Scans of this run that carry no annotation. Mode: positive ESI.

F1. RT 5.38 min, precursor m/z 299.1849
[95.087, 19]; [188.055, 10]; [239.233, 25]; [244.131, 12]; [257.241, 10]; [258.243, 17]; [268.272, 10]; [279.235, 22]; [281.200, 11]; [297.197, 19]; [297.333, 4]; [299.181, 100]

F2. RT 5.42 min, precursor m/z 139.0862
[109.073, 8]; [111.089, 13]; [121.033, 14]; [139.089, 100]

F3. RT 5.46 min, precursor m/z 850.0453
[232.944, 10]; [246.908, 10]; [317.922, 15]; [320.929, 14]; [373.108, 16]; [437.184, 11]; [452.940, 14]; [544.854, 11]; [548.975, 15]; [593.985, 11]; [807.901, 10]; [808.010, 100]; [809.009, 14]; [850.054, 23]

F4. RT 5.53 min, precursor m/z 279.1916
[137.123, 67]; [177.082, 40]; [182.084, 40]; [205.073, 47]; [219.135, 56]; [233.111, 54]; [235.166, 40]; [248.120, 89]; [261.148, 100]

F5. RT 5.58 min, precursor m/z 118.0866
[118.049, 10]; [118.084, 100]

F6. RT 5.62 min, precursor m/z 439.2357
[101.071, 17]; [169.036, 15]; [249.116, 14]; [262.134, 18]; [280.072, 14]; [280.146, 100]; [281.151, 26]; [289.092, 13]; [308.148, 14]; [326.207, 15]; [361.109, 19]; [437.172, 18]; [437.206, 18]; [439.235, 41]

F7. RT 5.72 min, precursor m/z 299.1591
[76.873, 6]; [127.039, 5]; [131.080, 9]; [239.228, 4]; [241.110, 9]; [257.250, 5]; [279.234, 7]; [282.270, 5]; [297.211, 4]; [299.155, 100]

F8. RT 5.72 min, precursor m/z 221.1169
[137.053, 5]; [165.051, 13]; [165.096, 8]; [193.098, 7]; [193.117, 5]; [199.991, 3]; [202.084, 7]; [221.114, 100]

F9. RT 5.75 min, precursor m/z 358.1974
[94.063, 21]; [299.166, 100]; [299.675, 3]; [300.157, 16]; [315.159, 9]; [335.003, 17]; [339.181, 10]

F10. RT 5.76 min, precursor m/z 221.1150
[119.051, 12]; [165.014, 24]; [165.054, 12]; [175.089, 19]; [177.062, 5]; [193.127, 23]; [198.960, 14]; [221.112, 100]

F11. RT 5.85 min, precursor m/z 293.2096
[97.984, 19]; [128.860, 28]; [209.073, 19]; [253.158, 12]; [268.937, 19]; [277.165, 18]; [277.214, 22]; [283.852, 5]; [291.179, 7]; [293.206, 100]

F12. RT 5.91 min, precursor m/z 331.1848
[84.916, 49]; [101.049, 68]; [161.122, 100]; [217.128, 43]; [231.053, 54]; [245.018, 49]; [271.197, 35]; [286.852, 62]; [313.227, 35]

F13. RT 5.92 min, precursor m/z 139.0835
[98.988, 68]; [120.034, 40]; [121.075, 100]

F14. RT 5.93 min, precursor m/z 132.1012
[86.093, 32]; [122.083, 21]; [132.100, 100]

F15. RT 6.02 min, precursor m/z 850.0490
[175.961, 15]; [190.081, 12]; [236.953, 12]; [245.952, 18]; [267.996, 17]; [354.072, 16]; [521.930, 12]; [543.947, 17]; [573.087, 12]; [618.116, 14]; [807.809, 18]; [808.003, 100]; [809.010, 22]; [850.041, 39]

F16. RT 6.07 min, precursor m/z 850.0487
[227.900, 16]; [227.930, 13]; [230.116, 13]; [250.041, 12]; [319.930, 23]; [321.916, 13]; [449.954, 17]; [451.933, 19]; [462.010, 18]; [566.883, 14]; [675.979, 19]; [807.992, 100]; [808.971, 16]; [850.051, 31]

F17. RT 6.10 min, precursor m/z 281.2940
[242.092, 100]

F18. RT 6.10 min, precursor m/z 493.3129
[218.085, 3]; [219.087, 12]; [230.164, 9]; [250.990, 10]; [299.108, 11]; [299.142, 12]; [299.165, 10]; [404.184, 10]; [424.976, 10]; [435.017, 6]; [490.327, 5]; [491.300, 7]; [493.314, 100]

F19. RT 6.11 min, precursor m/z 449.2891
[268.106, 13]; [270.806, 17]; [279.137, 17]; [295.161, 16]; [315.010, 12]; [331.126, 6]; [363.132, 13]; [389.128, 19]; [407.182, 11]; [412.754, 11]; [428.155, 9]; [431.119, 7]; [445.409, 7]; [449.288, 100]

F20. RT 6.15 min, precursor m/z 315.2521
[109.088, 65]; [112.113, 92]; [119.084, 100]; [132.104, 56]; [165.131, 67]; [232.915, 44]; [239.146, 30]; [243.166, 44]; [251.236, 41]; [257.136, 60]; [295.221, 98]; [299.176, 40]; [300.066, 73]

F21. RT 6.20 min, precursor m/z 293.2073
[112.088, 5]; [233.132, 3]; [245.038, 8]; [291.171, 10]; [293.208, 100]

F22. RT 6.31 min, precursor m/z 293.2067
[97.992, 86]; [207.132, 66]; [251.162, 100]; [264.206, 44]

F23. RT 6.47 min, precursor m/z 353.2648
[80.941, 6]; [142.946, 9]; [190.038, 3]; [211.108, 11]; [229.996, 7]; [293.211, 6]; [293.248, 5]; [305.042, 3]; [311.008, 6]; [315.183, 7]; [335.281, 5]; [349.313, 6]; [351.233, 10]; [353.265, 100]

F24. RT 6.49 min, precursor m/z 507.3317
[177.059, 13]; [211.141, 6]; [218.130, 11]; [251.127, 13]; [254.834, 9]; [259.109, 10]; [326.103, 7]; [330.749, 5]; [382.293, 6]; [467.223, 9]; [470.291, 10]; [485.196, 7]; [505.351, 10]; [507.329, 100]

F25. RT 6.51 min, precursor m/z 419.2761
[148.037, 8]; [225.806, 8]; [262.950, 7]; [310.732, 9]; [315.148, 12]; [321.160, 5]; [331.222, 8]; [338.226, 9]; [356.218, 10]; [373.354, 10]; [375.228, 7]; [417.158, 12]; [417.283, 5]; [419.274, 100]

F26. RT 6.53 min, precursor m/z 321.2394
[164.921, 5]; [194.013, 5]; [231.985, 9]; [244.871, 3]; [263.279, 6]; [316.920, 2]; [321.235, 100]

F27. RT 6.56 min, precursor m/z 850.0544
[225.927, 25]; [247.925, 22]; [256.969, 24]; [281.096, 24]; [402.769, 24]; [451.961, 36]; [523.946, 28]; [543.959, 20]; [563.727, 24]; [618.514, 20]; [807.999, 100]; [808.989, 54]; [810.020, 34]; [850.052, 83]

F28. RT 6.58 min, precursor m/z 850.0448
[254.970, 17]; [256.959, 19]; [328.941, 20]; [328.980, 17]; [339.966, 18]; [461.993, 16]; [476.202, 16]; [543.954, 21]; [573.994, 17]; [584.011, 23]; [656.280, 22]; [807.987, 100]; [809.000, 33]; [810.028, 20]

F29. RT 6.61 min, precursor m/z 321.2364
[279.916, 8]; [299.042, 4]; [321.234, 100]

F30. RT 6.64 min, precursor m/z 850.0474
[191.102, 11]; [233.904, 11]; [256.979, 12]; [288.007, 14]; [356.861, 13]; [553.190, 12]; [605.688, 15]; [655.970, 17]; [675.984, 27]; [698.144, 16]; [807.932, 36]; [808.006, 100]; [847.924, 13]; [850.038, 50]

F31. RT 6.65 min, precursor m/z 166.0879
[124.086, 100]

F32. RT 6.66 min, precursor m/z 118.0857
[91.043, 11]; [111.968, 6]; [118.084, 100]

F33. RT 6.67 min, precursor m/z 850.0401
[245.936, 14]; [269.134, 13]; [319.923, 13]; [323.254, 11]; [360.989, 12]; [391.943, 12]; [451.955, 12]; [470.292, 13]; [543.961, 18]; [565.968, 17]; [675.974, 19]; [807.991, 100]; [808.995, 26]; [850.035, 20]

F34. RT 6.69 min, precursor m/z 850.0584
[227.921, 16]; [238.126, 14]; [268.045, 12]; [319.929, 10]; [353.735, 10]; [439.153, 14]; [471.977, 11]; [563.885, 11]; [583.962, 10]; [676.002, 21]; [693.986, 16]; [712.834, 12]; [808.007, 100]; [809.038, 11]

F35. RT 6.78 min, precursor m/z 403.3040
[81.037, 16]; [95.083, 44]; [105.020, 21]; [111.044, 15]; [117.059, 16]; [129.005, 14]; [129.054, 59]; [137.116, 22]; [147.067, 32]; [239.230, 27]; [277.140, 19]; [385.298, 48]; [386.293, 14]; [403.299, 100]

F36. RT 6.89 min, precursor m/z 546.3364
[76.041, 8]; [263.045, 41]; [289.107, 8]; [319.113, 33]; [375.171, 100]; [376.177, 34]; [425.272, 7]; [431.167, 20]; [431.237, 35]; [446.153, 8]; [487.302, 74]; [488.256, 14]; [488.299, 21]; [489.305, 11]

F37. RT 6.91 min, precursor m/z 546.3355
[238.860, 9]; [263.051, 38]; [264.058, 14]; [319.104, 19]; [375.087, 10]; [375.127, 12]; [375.170, 100]; [376.177, 25]; [377.184, 15]; [431.236, 32]; [432.252, 9]; [487.297, 81]; [488.297, 30]; [489.317, 14]

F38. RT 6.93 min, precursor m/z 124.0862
[123.094, 17]; [124.086, 100]

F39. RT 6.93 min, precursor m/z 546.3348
[119.089, 7]; [142.952, 10]; [263.037, 35]; [265.205, 8]; [284.144, 7]; [319.101, 9]; [375.175, 41]; [431.238, 17]; [455.390, 8]; [487.217, 8]; [487.297, 100]; [488.298, 13]; [491.397, 9]; [509.279, 11]

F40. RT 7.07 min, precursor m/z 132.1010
[86.097, 19]; [132.102, 100]

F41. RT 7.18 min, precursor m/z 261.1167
[153.073, 14]; [164.928, 14]; [204.061, 18]; [219.116, 21]; [254.900, 16]; [259.234, 21]; [261.119, 100]

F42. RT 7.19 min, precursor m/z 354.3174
[96.018, 52]; [147.084, 67]; [225.066, 45]; [230.138, 100]; [310.889, 55]; [313.296, 42]; [314.085, 15]; [331.281, 36]; [332.297, 86]; [338.295, 38]; [338.345, 42]

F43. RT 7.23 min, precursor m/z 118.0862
[117.080, 22]; [118.056, 30]; [118.085, 100]

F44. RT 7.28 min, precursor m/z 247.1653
[95.089, 24]; [124.021, 27]; [124.087, 50]; [125.955, 5]; [189.075, 21]; [233.072, 33]; [247.163, 100]

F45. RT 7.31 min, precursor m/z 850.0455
[230.933, 21]; [247.926, 22]; [346.838, 21]; [351.929, 17]; [355.955, 17]; [431.967, 19]; [451.955, 18]; [471.993, 17]; [520.079, 22]; [523.947, 20]; [807.940, 36]; [808.000, 100]; [809.025, 17]; [850.048, 68]

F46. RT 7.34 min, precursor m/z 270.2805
[96.090, 39]; [109.102, 29]; [184.006, 55]; [209.162, 51]; [228.230, 100]; [229.211, 33]; [229.243, 73]; [253.213, 26]

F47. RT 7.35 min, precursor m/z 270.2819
[82.946, 68]; [130.117, 18]; [159.146, 62]; [186.179, 56]; [199.095, 100]; [211.201, 66]; [228.178, 54]; [228.242, 51]; [229.236, 76]; [231.295, 40]

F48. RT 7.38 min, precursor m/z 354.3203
[95.086, 23]; [131.081, 37]; [162.007, 27]; [212.240, 5]; [223.069, 24]; [239.188, 25]; [313.276, 15]; [315.155, 31]; [331.295, 100]; [332.279, 14]; [332.311, 23]; [349.306, 17]; [350.322, 17]

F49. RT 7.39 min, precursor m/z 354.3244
[123.121, 23]; [141.122, 22]; [153.118, 29]; [171.132, 19]; [185.151, 28]; [185.165, 24]; [212.178, 22]; [212.207, 27]; [214.003, 17]; [331.297, 100]; [332.288, 20]; [336.331, 26]; [352.284, 28]; [354.327, 100]

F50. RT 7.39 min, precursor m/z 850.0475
[217.124, 14]; [247.930, 14]; [306.861, 14]; [321.071, 15]; [421.224, 21]; [495.970, 15]; [508.997, 15]; [553.976, 15]; [583.954, 15]; [675.982, 15]; [807.995, 100]; [808.063, 25]; [808.989, 15]; [850.057, 57]

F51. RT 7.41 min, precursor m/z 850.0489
[248.924, 16]; [256.955, 13]; [290.927, 13]; [317.892, 16]; [319.930, 18]; [437.203, 18]; [469.906, 12]; [476.680, 14]; [489.409, 15]; [543.977, 16]; [675.991, 18]; [697.011, 13]; [808.001, 100]; [809.004, 27]

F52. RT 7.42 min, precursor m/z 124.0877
[115.965, 7]; [124.087, 100]

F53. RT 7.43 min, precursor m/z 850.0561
[216.983, 17]; [373.970, 20]; [471.958, 22]; [472.923, 17]; [562.948, 18]; [655.977, 17]; [659.606, 16]; [675.977, 38]; [696.000, 24]; [807.165, 21]; [807.880, 18]; [808.014, 100]; [809.012, 20]; [850.059, 35]

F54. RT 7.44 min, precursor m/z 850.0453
[162.038, 25]; [175.987, 15]; [208.918, 23]; [339.936, 18]; [353.259, 16]; [357.958, 15]; [368.898, 16]; [390.967, 22]; [432.943, 16]; [675.837, 16]; [675.896, 16]; [694.029, 21]; [808.000, 100]; [809.000, 41]

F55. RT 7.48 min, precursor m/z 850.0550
[237.939, 15]; [245.936, 25]; [246.928, 24]; [247.938, 17]; [357.961, 16]; [359.950, 17]; [378.932, 15]; [472.013, 16]; [636.797, 17]; [655.962, 19]; [675.960, 18]; [807.832, 22]; [808.004, 100]; [808.962, 22]

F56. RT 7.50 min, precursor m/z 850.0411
[299.244, 16]; [300.272, 15]; [319.914, 13]; [339.936, 27]; [340.938, 16]; [389.902, 17]; [431.950, 12]; [543.881, 15]; [616.217, 15]; [675.996, 24]; [807.920, 29]; [808.001, 100]; [809.005, 29]; [850.038, 48]

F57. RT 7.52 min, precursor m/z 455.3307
[120.079, 8]; [140.896, 6]; [246.080, 8]; [257.175, 11]; [302.950, 7]; [358.747, 7]; [383.670, 2]; [412.990, 11]; [419.343, 11]; [453.319, 8]; [455.333, 100]

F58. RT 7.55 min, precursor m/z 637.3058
[175.017, 9]; [227.990, 10]; [291.084, 13]; [292.256, 9]; [336.995, 16]; [337.030, 40]; [393.085, 26]; [394.082, 8]; [481.001, 11]; [525.933, 8]; [581.247, 28]; [582.251, 18]; [635.338, 8]; [637.311, 100]

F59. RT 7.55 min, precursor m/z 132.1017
[86.095, 17]; [100.427, 5]; [108.515, 23]; [121.948, 13]; [132.099, 100]

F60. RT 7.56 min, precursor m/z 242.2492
[84.084, 99]; [177.983, 100]

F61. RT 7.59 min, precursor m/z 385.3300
[153.124, 20]; [183.153, 12]; [210.201, 8]; [320.061, 8]; [321.043, 11]; [337.246, 12]; [343.868, 13]; [349.302, 24]; [364.042, 19]; [383.264, 22]; [385.331, 100]

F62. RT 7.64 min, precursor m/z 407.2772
[146.969, 4]; [171.132, 5]; [209.065, 3]; [222.177, 4]; [237.149, 2]; [248.161, 3]; [364.125, 2]; [387.362, 2]; [405.208, 8]; [405.762, 2]; [407.272, 100]

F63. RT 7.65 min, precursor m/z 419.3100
[82.944, 7]; [149.016, 7]; [164.920, 8]; [212.087, 8]; [222.871, 13]; [261.119, 6]; [269.164, 6]; [301.119, 6]; [353.265, 8]; [377.219, 8]; [379.203, 8]; [397.217, 5]; [417.246, 8]; [419.310, 100]

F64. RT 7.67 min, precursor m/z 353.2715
[77.008, 57]; [179.109, 73]; [179.144, 84]; [198.054, 51]; [230.142, 53]; [251.269, 52]; [313.272, 43]; [314.247, 39]; [331.288, 100]; [335.205, 39]; [349.195, 42]; [351.182, 49]; [351.205, 35]; [351.244, 64]

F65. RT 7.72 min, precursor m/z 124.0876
[123.092, 10]; [124.044, 9]; [124.086, 100]

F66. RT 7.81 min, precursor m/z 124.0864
[96.898, 14]; [124.086, 100]

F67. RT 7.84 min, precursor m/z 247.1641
[124.086, 100]; [165.113, 30]; [247.161, 53]

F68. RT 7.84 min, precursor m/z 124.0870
[123.090, 7]; [124.020, 11]; [124.033, 8]; [124.060, 16]; [124.086, 100]

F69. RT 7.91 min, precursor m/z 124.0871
[96.058, 10]; [124.088, 100]

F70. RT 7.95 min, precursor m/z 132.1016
[86.097, 69]; [121.958, 13]; [122.087, 5]; [122.103, 6]; [132.099, 100]

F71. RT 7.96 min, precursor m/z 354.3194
[80.016, 21]; [139.061, 21]; [211.024, 15]; [244.183, 13]; [258.943, 21]; [276.157, 13]; [306.273, 13]; [313.268, 14]; [318.329, 12]; [331.246, 13]; [331.303, 100]; [332.302, 16]; [352.352, 14]; [354.315, 59]

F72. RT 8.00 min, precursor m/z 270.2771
[214.214, 5]; [270.276, 100]

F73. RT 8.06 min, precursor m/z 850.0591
[169.086, 24]; [178.985, 20]; [245.941, 22]; [250.061, 20]; [254.052, 36]; [291.228, 22]; [305.830, 24]; [306.025, 23]; [445.116, 22]; [455.696, 30]; [773.017, 23]; [808.000, 100]; [808.998, 43]; [850.052, 61]

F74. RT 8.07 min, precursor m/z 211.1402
[139.085, 14]; [166.110, 7]; [171.110, 17]; [183.142, 8]; [192.137, 9]; [211.141, 100]

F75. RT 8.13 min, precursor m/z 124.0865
[123.076, 8]; [123.120, 7]; [123.965, 6]; [124.031, 7]; [124.064, 15]; [124.088, 100]

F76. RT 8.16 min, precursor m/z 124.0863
[124.010, 6]; [124.043, 10]; [124.086, 100]; [124.344, 4]

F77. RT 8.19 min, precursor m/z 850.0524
[244.879, 12]; [319.925, 26]; [401.973, 13]; [437.187, 13]; [460.991, 16]; [473.952, 11]; [543.961, 17]; [656.018, 12]; [656.956, 11]; [691.954, 10]; [807.991, 100]; [808.999, 20]; [847.523, 12]; [850.054, 32]

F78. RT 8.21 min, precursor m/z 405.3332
[324.122, 3]; [362.885, 1]; [372.186, 2]; [403.046, 3]; [403.160, 2]; [405.332, 100]

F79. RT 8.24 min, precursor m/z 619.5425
[186.884, 54]; [245.920, 48]; [259.107, 57]; [269.926, 46]; [287.941, 64]; [290.900, 55]; [393.981, 46]; [395.985, 48]; [415.962, 45]; [571.461, 47]; [616.415, 51]; [617.399, 64]; [617.442, 60]; [619.552, 100]

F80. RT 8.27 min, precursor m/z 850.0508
[223.051, 11]; [299.934, 10]; [357.950, 10]; [388.972, 10]; [411.943, 14]; [428.724, 16]; [431.916, 10]; [432.944, 11]; [514.980, 10]; [675.983, 14]; [765.933, 13]; [807.826, 9]; [808.008, 100]; [848.408, 11]

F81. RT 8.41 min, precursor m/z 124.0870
[123.091, 6]; [124.065, 15]; [124.087, 100]; [124.168, 1]

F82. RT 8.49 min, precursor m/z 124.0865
[83.057, 4]; [124.087, 100]

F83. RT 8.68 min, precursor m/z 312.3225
[135.936, 7]; [270.285, 35]; [271.285, 10]; [310.314, 11]; [312.320, 100]

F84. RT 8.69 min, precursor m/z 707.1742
[209.081, 8]; [223.055, 9]; [224.060, 8]; [281.050, 8]; [357.077, 14]; [371.100, 8]; [372.110, 7]; [373.096, 17]; [374.106, 9]; [431.071, 12]; [432.092, 9]; [447.127, 16]; [580.007, 8]; [707.171, 100]

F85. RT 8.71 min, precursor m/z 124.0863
[123.097, 6]; [123.948, 2]; [124.066, 14]; [124.087, 100]

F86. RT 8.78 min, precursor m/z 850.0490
[117.087, 13]; [191.903, 12]; [227.909, 12]; [310.863, 10]; [371.094, 12]; [431.924, 11]; [551.494, 11]; [563.983, 15]; [619.328, 11]; [655.965, 10]; [675.982, 10]; [807.759, 12]; [807.984, 100]; [809.023, 26]

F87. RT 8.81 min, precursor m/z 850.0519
[218.946, 32]; [225.041, 22]; [228.905, 24]; [267.997, 23]; [268.806, 20]; [349.248, 21]; [361.033, 20]; [431.936, 24]; [494.866, 20]; [807.870, 27]; [807.998, 100]; [809.003, 57]; [847.085, 21]; [850.059, 48]

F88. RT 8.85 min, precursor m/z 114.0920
[77.408, 18]; [114.092, 100]

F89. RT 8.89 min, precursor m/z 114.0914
[114.091, 100]; [114.284, 5]

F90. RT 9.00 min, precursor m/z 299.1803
[97.062, 18]; [193.103, 55]; [223.091, 100]; [254.102, 70]; [279.218, 64]

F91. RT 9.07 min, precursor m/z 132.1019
[86.095, 31]; [132.102, 100]

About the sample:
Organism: Staphylococcus epidermidis
Mass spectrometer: maXis
Medium: Tryptic Soy Broth
Extract: methanol
Material: bacterial culture supernatant extract
Setting: healthy human skin isolate
Title: Staphylococcus healthy skin isolates
